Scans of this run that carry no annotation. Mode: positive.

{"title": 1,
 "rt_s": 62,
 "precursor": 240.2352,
 "mz": [181.0850, 223.1197, 155.1106, 95.0862, 123.1167, 108.0899, 176.9821, 125.1272, 133.0770, 201.1759],
 "intensity": [999, 870, 801, 751, 732, 712, 672, 663, 653, 593]}

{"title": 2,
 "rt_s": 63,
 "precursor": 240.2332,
 "mz": [240.2296, 201.1838, 163.0742, 127.1134, 205.1921, 188.1542, 223.1587, 171.1298, 229.0330, 141.1626],
 "intensity": [999, 188, 146, 106, 100, 92, 81, 75, 75, 72]}

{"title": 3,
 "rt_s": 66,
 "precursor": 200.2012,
 "mz": [200.1996, 100.0793, 153.0599, 176.9769, 163.1494, 185.0545, 97.9922, 181.0884, 149.0233, 178.9951],
 "intensity": [999, 218, 207, 207, 204, 164, 144, 144, 133, 130]}

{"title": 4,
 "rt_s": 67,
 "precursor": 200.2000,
 "mz": [200.1994, 181.0886, 190.0845, 85.1001, 111.0761, 117.0910, 185.1181, 183.1090, 137.0251, 139.0741],
 "intensity": [999, 218, 215, 199, 199, 190, 179, 171, 157, 149]}

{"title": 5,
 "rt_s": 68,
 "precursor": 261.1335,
 "mz": [261.1320, 133.1069, 215.1429, 259.2505, 225.1397, 101.0618, 227.1597, 199.1656, 179.1048],
 "intensity": [999, 220, 201, 193, 150, 145, 115, 43, 35]}

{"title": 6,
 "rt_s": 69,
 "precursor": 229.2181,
 "mz": [229.2149, 157.0724, 146.9656, 159.1443, 135.1160, 128.1137, 149.0706, 186.1284, 149.0553, 183.1084],
 "intensity": [999, 270, 257, 250, 244, 238, 222, 193, 161, 161]}

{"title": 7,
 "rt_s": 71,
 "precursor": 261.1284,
 "mz": [261.1283, 243.2358, 199.1575, 95.0854, 227.1387, 175.1097, 227.1579, 143.1054, 205.0890, 153.1599],
 "intensity": [999, 128, 108, 95, 95, 93, 79, 75, 40, 37]}

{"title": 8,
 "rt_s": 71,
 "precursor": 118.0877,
 "mz": [118.0852, 82.0399, 102.0582],
 "intensity": [999, 185, 148]}

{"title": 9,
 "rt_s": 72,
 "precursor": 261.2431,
 "mz": [143.1131, 243.2243, 107.0721, 243.1988, 238.1166, 243.0405, 217.0745],
 "intensity": [999, 791, 769, 659, 560, 494, 319]}

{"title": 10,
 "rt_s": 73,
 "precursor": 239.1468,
 "mz": [223.1150, 177.1085, 219.0817, 193.1895, 237.1786, 147.1117, 179.1047, 99.1142, 183.1780, 221.1871],
 "intensity": [999, 631, 596, 543, 491, 482, 464, 342, 324, 280]}

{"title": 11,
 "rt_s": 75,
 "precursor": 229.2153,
 "mz": [229.2143, 211.1112, 213.1018, 202.0536, 187.0519, 186.9515],
 "intensity": [999, 200, 166, 163, 142, 139]}

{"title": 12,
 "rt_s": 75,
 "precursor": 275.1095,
 "mz": [275.1102, 231.0523, 209.1502, 211.2145, 188.0692, 257.2458, 229.2183, 183.1034, 143.0768, 257.1702],
 "intensity": [999, 171, 160, 150, 141, 125, 118, 116, 102, 97]}

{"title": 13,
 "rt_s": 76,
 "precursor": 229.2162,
 "mz": [229.2137, 211.0927, 129.0552, 161.1401, 105.0369, 155.0698, 211.1558, 149.0506, 160.9684, 125.0948],
 "intensity": [999, 323, 316, 305, 294, 272, 243, 225, 225, 207]}

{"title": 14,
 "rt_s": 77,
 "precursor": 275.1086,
 "mz": [275.1116, 109.0992, 166.1025, 257.2090, 231.0815, 202.2396],
 "intensity": [999, 175, 149, 133, 119, 37]}

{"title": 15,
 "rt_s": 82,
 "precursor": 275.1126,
 "mz": [275.1091, 97.0642, 217.1087, 107.0790, 235.0943, 155.0049, 258.1185, 203.1576, 101.0583, 271.0489],
 "intensity": [999, 178, 155, 149, 143, 130, 124, 114, 108, 101]}

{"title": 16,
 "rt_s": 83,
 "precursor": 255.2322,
 "mz": [219.2089, 167.1416, 239.1484, 237.2160, 111.0814, 95.0901, 150.1272, 129.0914, 97.0637, 115.0722],
 "intensity": [999, 739, 624, 495, 490, 400, 365, 345, 330, 315]}

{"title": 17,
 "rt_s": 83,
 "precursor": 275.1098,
 "mz": [275.1078, 107.0750, 215.0943, 188.0222, 259.2257, 222.0614, 259.2681, 256.2365, 257.1992, 205.1201],
 "intensity": [999, 281, 217, 185, 162, 159, 156, 148, 145, 116]}

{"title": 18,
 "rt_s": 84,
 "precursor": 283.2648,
 "mz": [283.2613, 265.2548, 121.1063, 196.2166, 243.2317, 241.2235, 97.0645, 81.0718, 207.2123, 123.1149],
 "intensity": [999, 550, 348, 308, 304, 286, 277, 269, 269, 220]}

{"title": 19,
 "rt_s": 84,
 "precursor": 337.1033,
 "mz": [337.1017, 291.0679, 329.1345, 301.1692, 313.1522, 335.2222, 335.1559, 293.2105, 156.0044, 323.0604],
 "intensity": [999, 114, 99, 94, 81, 63, 60, 56, 50, 50]}

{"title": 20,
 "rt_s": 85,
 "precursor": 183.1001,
 "mz": [183.0998, 137.1023, 159.9710, 135.0784, 98.9721, 160.0049, 141.9606, 165.8195, 97.9686, 150.0250],
 "intensity": [999, 228, 200, 178, 140, 132, 112, 110, 107, 99]}

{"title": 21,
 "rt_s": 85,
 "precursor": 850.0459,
 "mz": [808.0034, 850.0469, 675.9858, 808.9896, 451.9615, 543.9720, 299.9213, 544.9559, 563.9754, 655.9830],
 "intensity": [999, 263, 124, 94, 56, 55, 53, 45, 40, 39]}

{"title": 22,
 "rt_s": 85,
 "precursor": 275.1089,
 "mz": [275.1114, 259.2326, 95.0537, 192.0431, 180.1447, 273.2678, 239.1243, 256.1491, 220.1837, 171.1357],
 "intensity": [999, 170, 117, 114, 112, 110, 100, 100, 98, 91]}

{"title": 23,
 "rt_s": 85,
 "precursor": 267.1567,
 "mz": [267.1542, 81.0702, 101.0605, 172.1218, 193.0164, 136.1278, 251.1643, 249.1416, 250.0898, 252.7696],
 "intensity": [999, 269, 241, 174, 168, 148, 140, 90, 50, 34]}

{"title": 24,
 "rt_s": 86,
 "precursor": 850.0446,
 "mz": [807.9986, 850.0453, 808.9897, 675.9752, 431.9431, 299.9246, 543.9562, 676.9745, 300.9364, 318.9326],
 "intensity": [999, 304, 174, 142, 62, 45, 45, 44, 37, 36]}

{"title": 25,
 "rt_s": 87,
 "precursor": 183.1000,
 "mz": [183.0997, 137.0970, 95.0907, 159.9785, 149.9790, 113.9602, 139.0768, 160.9732, 97.9684],
 "intensity": [999, 190, 139, 136, 118, 114, 106, 99, 58]}

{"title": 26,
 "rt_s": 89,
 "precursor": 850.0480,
 "mz": [807.9987, 850.0547, 809.0076, 675.9797, 583.9795, 299.9275, 337.9422, 359.9392, 319.9289, 411.9339],
 "intensity": [999, 354, 208, 145, 93, 51, 51, 49, 38, 37]}

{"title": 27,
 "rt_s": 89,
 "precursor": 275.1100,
 "mz": [275.1077, 163.0993, 259.2221, 225.0665, 129.0918, 127.1092, 200.9181, 257.1351, 255.1905, 129.1074],
 "intensity": [999, 163, 143, 133, 130, 118, 109, 107, 103, 86]}

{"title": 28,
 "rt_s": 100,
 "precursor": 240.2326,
 "mz": [240.2308, 181.0853, 149.1450, 111.0813, 185.1473, 223.1725, 177.1114, 133.0860, 89.0609, 163.0779],
 "intensity": [999, 212, 207, 187, 182, 162, 159, 150, 147, 147]}

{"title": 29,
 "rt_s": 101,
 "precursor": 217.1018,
 "mz": [217.1025, 183.1023, 173.0792, 199.0984, 144.0797, 141.0831, 210.0190],
 "intensity": [999, 204, 152, 140, 117, 84, 80]}

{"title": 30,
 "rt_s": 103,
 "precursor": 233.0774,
 "mz": [233.0747, 217.1912, 152.0595, 217.1070, 160.9858, 149.1263, 215.0214, 215.1692],
 "intensity": [999, 157, 149, 149, 140, 111, 108, 100]}

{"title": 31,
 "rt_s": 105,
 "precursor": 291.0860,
 "mz": [291.0845, 275.2156, 145.0315, 89.0595, 183.1056, 289.0930, 123.1155, 139.0397, 123.0423, 181.1273],
 "intensity": [999, 289, 262, 255, 241, 234, 210, 210, 207, 196]}

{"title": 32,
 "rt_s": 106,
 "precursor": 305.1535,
 "mz": [305.1525, 91.0570, 142.9457, 107.0685, 285.1672, 268.1952, 137.0593, 268.1568, 219.0098, 204.0236],
 "intensity": [999, 173, 131, 112, 105, 96, 94, 90, 88, 83]}

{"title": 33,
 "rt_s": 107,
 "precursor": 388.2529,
 "mz": [371.2333, 388.2544, 177.1133, 372.2243, 89.0650, 134.0908, 386.2466, 191.0109, 327.1650, 195.1230],
 "intensity": [999, 514, 331, 226, 207, 180, 172, 148, 145, 132]}

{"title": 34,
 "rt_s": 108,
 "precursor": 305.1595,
 "mz": [166.0406, 303.1165, 286.1388, 167.1420, 205.0392, 227.0265],
 "intensity": [999, 717, 599, 576, 470, 388]}

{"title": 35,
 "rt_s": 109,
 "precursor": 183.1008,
 "mz": [183.1003, 159.9708, 141.0919, 167.1014, 85.1024, 137.1041, 109.0992, 165.0933, 97.9672, 131.9781],
 "intensity": [999, 379, 371, 363, 293, 258, 234, 219, 215, 133]}

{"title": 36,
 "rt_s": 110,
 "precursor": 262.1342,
 "mz": [262.1346, 99.0425, 127.0408, 127.0753, 107.0703, 192.0538, 239.0847],
 "intensity": [999, 560, 405, 385, 344, 297, 297]}

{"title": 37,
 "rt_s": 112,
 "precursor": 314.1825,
 "mz": [149.0604, 297.1565, 279.1406, 95.0822, 163.1160, 147.0688, 297.2714, 279.1215, 263.1443, 197.1292],
 "intensity": [999, 670, 357, 247, 238, 222, 222, 219, 200, 194]}

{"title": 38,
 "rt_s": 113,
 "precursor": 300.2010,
 "mz": [283.1751, 177.1122, 284.1677, 133.0854, 276.2587, 282.2471, 216.9881, 298.2737, 239.2299, 285.2957],
 "intensity": [999, 242, 225, 211, 121, 102, 99, 99, 95, 92]}

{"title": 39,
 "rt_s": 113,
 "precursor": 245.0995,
 "mz": [245.1003, 132.0332, 97.0288, 211.1470, 170.1259, 153.0892, 183.1736, 227.1194, 213.0118, 167.1014],
 "intensity": [999, 225, 150, 146, 139, 112, 110, 102, 94, 85]}

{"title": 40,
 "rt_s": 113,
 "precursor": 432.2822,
 "mz": [415.2561, 133.0836, 416.2531, 221.1370, 313.2010, 143.0272, 303.1853, 227.0905, 417.2652, 87.0493],
 "intensity": [999, 918, 556, 393, 265, 250, 231, 209, 184, 169]}

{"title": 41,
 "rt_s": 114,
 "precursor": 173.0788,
 "mz": [173.0790, 132.0007, 114.0866, 149.9377],
 "intensity": [999, 127, 118, 66]}

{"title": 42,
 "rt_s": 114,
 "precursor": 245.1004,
 "mz": [245.0998, 184.1759, 193.0932, 210.1591, 99.0452, 210.1170, 132.0252, 163.1441, 229.1768, 113.9629],
 "intensity": [999, 197, 177, 164, 153, 139, 134, 104, 90, 68]}

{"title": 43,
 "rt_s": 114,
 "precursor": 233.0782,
 "mz": [233.0753, 204.9317, 179.1112, 121.1006, 217.1413, 106.0348],
 "intensity": [999, 170, 167, 140, 124, 35]}

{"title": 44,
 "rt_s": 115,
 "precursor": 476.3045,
 "mz": [476.3061, 459.2767, 209.0863, 461.2979, 460.2721, 131.0737, 275.1139, 140.0356, 177.1117, 89.0604],
 "intensity": [999, 369, 342, 327, 300, 289, 262, 247, 232, 228]}

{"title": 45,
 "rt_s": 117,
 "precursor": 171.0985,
 "mz": [171.1008, 113.0578, 84.0809, 95.0469, 153.0916, 130.0049, 131.0230],
 "intensity": [999, 141, 139, 131, 125, 123, 92]}

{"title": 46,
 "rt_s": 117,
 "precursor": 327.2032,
 "mz": [327.1989, 177.1132, 133.0856, 311.1729, 265.1178, 108.0813, 118.0893, 221.1368, 181.0863, 285.2729],
 "intensity": [999, 976, 931, 658, 426, 369, 369, 363, 352, 329]}

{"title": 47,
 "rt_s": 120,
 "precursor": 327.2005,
 "mz": [327.1989, 133.0866, 239.1606, 280.1691, 303.1815, 293.1268, 133.1043, 265.1713, 179.0885, 262.1433],
 "intensity": [999, 151, 121, 121, 119, 113, 112, 112, 108, 104]}

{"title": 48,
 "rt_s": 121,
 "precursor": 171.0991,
 "mz": [171.0958, 144.0031],
 "intensity": [999, 120]}

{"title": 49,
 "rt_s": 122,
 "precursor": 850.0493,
 "mz": [808.0035, 850.0516, 675.9760, 808.9943, 451.9618, 359.9495, 348.9680, 583.9805, 678.9785, 339.9403],
 "intensity": [999, 462, 265, 243, 81, 67, 59, 57, 56, 54]}

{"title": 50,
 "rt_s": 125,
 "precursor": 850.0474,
 "mz": [808.0040, 850.0497, 675.9824, 809.0071, 359.9510, 523.9635, 696.0017, 810.0207, 175.0010, 291.1718],
 "intensity": [999, 328, 113, 103, 80, 76, 57, 56, 49, 42]}

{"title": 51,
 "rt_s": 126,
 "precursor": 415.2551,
 "mz": [177.1113, 311.1921, 133.0871, 201.1241, 161.1182, 265.1620, 189.0692, 231.1361, 89.0610, 266.1364],
 "intensity": [999, 580, 473, 453, 446, 440, 413, 386, 380, 366]}

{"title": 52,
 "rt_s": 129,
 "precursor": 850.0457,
 "mz": [808.0008, 850.0476, 675.9841, 809.0150, 655.9967, 563.9796, 451.9657, 320.9164, 317.9300, 583.9730],
 "intensity": [999, 243, 236, 168, 79, 76, 67, 63, 62, 56]}

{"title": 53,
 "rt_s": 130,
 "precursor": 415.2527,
 "mz": [177.1089, 133.0878, 399.2036, 371.2306, 331.2297, 195.0985, 327.1924, 100.0762, 224.0630, 313.2015],
 "intensity": [999, 857, 266, 214, 200, 191, 174, 171, 168, 168]}

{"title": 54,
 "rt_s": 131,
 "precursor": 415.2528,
 "mz": [415.2509, 133.0888, 177.1095, 89.0598, 327.2068, 309.1712, 103.0334, 195.1000, 341.0727, 359.1457],
 "intensity": [999, 649, 513, 359, 174, 161, 156, 152, 149, 145]}

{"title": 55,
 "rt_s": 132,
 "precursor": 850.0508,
 "mz": [808.0010, 850.0514, 501.1495, 675.9800, 808.9898, 431.9503, 655.9935, 563.9655, 810.0076, 635.9718],
 "intensity": [999, 559, 220, 175, 165, 96, 96, 89, 89, 85]}

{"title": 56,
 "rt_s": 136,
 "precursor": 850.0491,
 "mz": [807.9999, 850.0502, 675.9738, 809.0218, 319.9309, 348.9753, 563.9716, 523.9533, 635.9669, 246.9256],
 "intensity": [999, 322, 200, 146, 131, 103, 71, 71, 70, 68]}

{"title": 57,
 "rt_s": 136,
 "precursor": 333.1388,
 "mz": [149.0603, 122.0812, 167.0719, 205.1000, 315.1739, 240.9928, 264.0698, 137.0617, 163.1110, 128.9595],
 "intensity": [999, 561, 546, 457, 378, 368, 348, 323, 298, 263]}

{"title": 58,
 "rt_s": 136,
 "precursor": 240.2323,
 "mz": [240.2303, 85.0991, 163.0737, 83.0480, 117.0878, 109.0995, 169.1221, 167.1312, 95.0519, 222.0182],
 "intensity": [999, 296, 226, 192, 177, 147, 124, 104, 92, 92]}

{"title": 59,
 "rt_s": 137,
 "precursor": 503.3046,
 "mz": [501.1618, 503.3006, 133.0860, 221.1379, 249.1819, 117.0887, 216.0322, 189.1397, 177.1115, 389.1088],
 "intensity": [999, 959, 476, 272, 88, 86, 85, 84, 81, 77]}

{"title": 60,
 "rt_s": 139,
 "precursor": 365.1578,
 "mz": [363.1630, 365.1623, 305.1575, 199.0812, 267.1651, 138.0922],
 "intensity": [999, 166, 118, 11, 11, 10]}

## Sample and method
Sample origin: Homo sapiens
Mass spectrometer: maXis
Preparation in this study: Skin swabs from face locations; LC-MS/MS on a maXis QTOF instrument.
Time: day 1, 24 hours after first use
Material: facial skin swab
Treatment: Colgate facial cleanser
Project: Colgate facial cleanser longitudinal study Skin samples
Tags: Facial cleanser, skin, temporal
Accession: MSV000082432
